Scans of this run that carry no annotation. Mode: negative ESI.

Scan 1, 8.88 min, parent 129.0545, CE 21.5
│ mass/charge │ Intensity │
│ 71.187 │ 24 │
│ 71.195 │ 100 │
│ 71.199 │ 55 │
│ 73.315 │ 24 │
│ 80.752 │ 20 │
│ 99.924 │ 49 │
│ 129.054 │ 25 │

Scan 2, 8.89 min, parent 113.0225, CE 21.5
│ mass/charge │ Intensity │
│ 68.994 │ 100 │

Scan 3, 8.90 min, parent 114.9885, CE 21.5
│ mass/charge │ Intensity │
│ 68.990 │ 78 │
│ 68.994 │ 27 │
│ 97.930 │ 12 │
│ 99.924 │ 100 │

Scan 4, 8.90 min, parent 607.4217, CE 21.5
│ mass/charge │ Intensity │
│ 109.919 │ 77 │
│ 266.153 │ 100 │
│ 273.282 │ 79 │
│ 467.815 │ 87 │

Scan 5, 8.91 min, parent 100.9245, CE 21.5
│ mass/charge │ Intensity │
│ 70.333 │ 15 │
│ 100.925 │ 100 │

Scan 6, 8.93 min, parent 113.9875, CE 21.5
│ mass/charge │ Intensity │
│ 59.049 │ 3 │
│ 68.994 │ 100 │
│ 69.998 │ 82 │
│ 97.930 │ 15 │
│ 113.987 │ 16 │

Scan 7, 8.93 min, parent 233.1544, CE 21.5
│ mass/charge │ Intensity │
│ 50.074 │ 2 │
│ 53.980 │ 1 │
│ 201.939 │ 1 │
│ 233.154 │ 100 │

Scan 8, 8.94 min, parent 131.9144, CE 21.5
│ mass/charge │ Intensity │
│ 70.804 │ 7 │
│ 99.924 │ 10 │
│ 100.932 │ 5 │
│ 115.919 │ 100 │

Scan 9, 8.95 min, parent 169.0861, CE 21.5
│ mass/charge │ Intensity │
│ 86.002 │ 6 │
│ 125.096 │ 100 │
│ 169.086 │ 37 │

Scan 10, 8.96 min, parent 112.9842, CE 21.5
│ mass/charge │ Intensity │
│ 68.994 │ 100 │
│ 112.984 │ 10 │

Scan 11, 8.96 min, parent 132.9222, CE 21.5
│ mass/charge │ Intensity │
│ 70.068 │ 5 │
│ 100.932 │ 6 │
│ 115.919 │ 100 │
│ 116.919 │ 5 │
│ 132.922 │ 20 │

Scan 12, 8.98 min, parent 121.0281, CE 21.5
│ mass/charge │ Intensity │
│ 50.559 │ 3 │
│ 69.793 │ 3 │
│ 70.816 │ 9 │
│ 70.820 │ 9 │
│ 80.984 │ 3 │
│ 100.450 │ 3 │
│ 121.028 │ 100 │

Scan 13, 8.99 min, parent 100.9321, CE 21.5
│ mass/charge │ Intensity │
│ 99.924 │ 37 │
│ 100.925 │ 40 │
│ 100.932 │ 100 │
│ 100.965 │ 1 │

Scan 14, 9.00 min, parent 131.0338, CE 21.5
│ mass/charge │ Intensity │
│ 85.064 │ 12 │
│ 87.044 │ 26 │
│ 99.924 │ 62 │
│ 113.925 │ 100 │
│ 127.155 │ 7 │
│ 131.033 │ 14 │

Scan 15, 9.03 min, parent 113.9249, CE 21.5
│ mass/charge │ Intensity │
│ 55.975 │ 2 │
│ 68.994 │ 71 │
│ 69.998 │ 67 │
│ 70.906 │ 9 │
│ 70.910 │ 3 │
│ 92.090 │ 2 │
│ 97.930 │ 8 │
│ 113.925 │ 100 │

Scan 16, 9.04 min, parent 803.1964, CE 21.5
│ mass/charge │ Intensity │
│ 91.021 │ 28 │
│ 115.920 │ 7 │
│ 131.088 │ 7 │
│ 165.040 │ 100 │
│ 223.028 │ 46 │
│ 239.060 │ 46 │
│ 270.929 │ 5 │
│ 573.009 │ 7 │

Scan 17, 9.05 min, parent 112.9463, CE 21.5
│ mass/charge │ Intensity │
│ 68.994 │ 100 │

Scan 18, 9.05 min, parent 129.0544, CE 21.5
│ mass/charge │ Intensity │
│ 67.095 │ 46 │
│ 85.028 │ 76 │
│ 99.924 │ 100 │
│ 129.055 │ 62 │

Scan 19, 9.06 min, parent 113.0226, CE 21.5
│ mass/charge │ Intensity │
│ 68.994 │ 100 │

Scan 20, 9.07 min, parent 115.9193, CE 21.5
│ mass/charge │ Intensity │
│ 99.924 │ 10 │
│ 115.919 │ 100 │

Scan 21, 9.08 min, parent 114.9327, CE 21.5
│ mass/charge │ Intensity │
│ 68.994 │ 26 │
│ 97.930 │ 7 │
│ 99.924 │ 64 │
│ 108.925 │ 2 │
│ 114.933 │ 100 │

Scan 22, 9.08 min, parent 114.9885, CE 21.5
│ mass/charge │ Intensity │
│ 68.994 │ 28 │
│ 97.930 │ 9 │
│ 99.924 │ 100 │

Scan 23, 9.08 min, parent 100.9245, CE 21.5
│ mass/charge │ Intensity │
│ 83.929 │ 2 │
│ 100.925 │ 100 │

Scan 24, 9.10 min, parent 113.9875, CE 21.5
│ mass/charge │ Intensity │
│ 59.049 │ 3 │
│ 68.994 │ 100 │
│ 69.998 │ 91 │
│ 97.930 │ 12 │
│ 113.988 │ 15 │

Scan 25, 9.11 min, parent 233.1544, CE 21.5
│ mass/charge │ Intensity │
│ 61.950 │ 1 │
│ 86.875 │ 1 │
│ 134.865 │ 1 │
│ 140.982 │ 1 │
│ 188.942 │ 2 │
│ 209.127 │ 1 │
│ 233.154 │ 100 │

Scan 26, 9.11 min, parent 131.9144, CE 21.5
│ mass/charge │ Intensity │
│ 99.924 │ 15 │
│ 100.932 │ 5 │
│ 115.919 │ 100 │

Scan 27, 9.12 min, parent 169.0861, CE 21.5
│ mass/charge │ Intensity │
│ 70.884 │ 37 │
│ 71.048 │ 9 │
│ 125.060 │ 8 │
│ 125.096 │ 100 │
│ 130.092 │ 6 │
│ 143.056 │ 6 │
│ 156.997 │ 6 │
│ 169.086 │ 40 │

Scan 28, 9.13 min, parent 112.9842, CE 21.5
│ mass/charge │ Intensity │
│ 68.994 │ 100 │
│ 112.984 │ 11 │

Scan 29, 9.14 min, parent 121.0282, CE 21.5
│ mass/charge │ Intensity │
│ 71.014 │ 6 │
│ 71.018 │ 9 │
│ 121.028 │ 100 │

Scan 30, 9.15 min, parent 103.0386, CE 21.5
│ mass/charge │ Intensity │
│ 57.033 │ 100 │
│ 59.049 │ 21 │
│ 100.924 │ 60 │
│ 103.039 │ 25 │

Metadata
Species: Solanum lycopersicum
Acquired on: Thermo Q Exactive Plus Orbitrap
Study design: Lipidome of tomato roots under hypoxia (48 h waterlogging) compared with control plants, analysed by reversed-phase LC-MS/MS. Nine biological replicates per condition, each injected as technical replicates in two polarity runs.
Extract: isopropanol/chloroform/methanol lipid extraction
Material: roots
Method: C30 reversed phase, negative mode
Strain: Moneymaker
Treatment: hypoxia (48 h waterlogging)
Dataset: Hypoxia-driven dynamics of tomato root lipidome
